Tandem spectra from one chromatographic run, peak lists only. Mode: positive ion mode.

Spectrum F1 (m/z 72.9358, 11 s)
```text
50.2963   100
55.9316   27
50.3174   16
50.3384   4
```

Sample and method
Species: Antarctic bacteria
Instrument: Agilent QTOF
Treatment: lipopolysaccharide (LPS)
Medium: M2
Title: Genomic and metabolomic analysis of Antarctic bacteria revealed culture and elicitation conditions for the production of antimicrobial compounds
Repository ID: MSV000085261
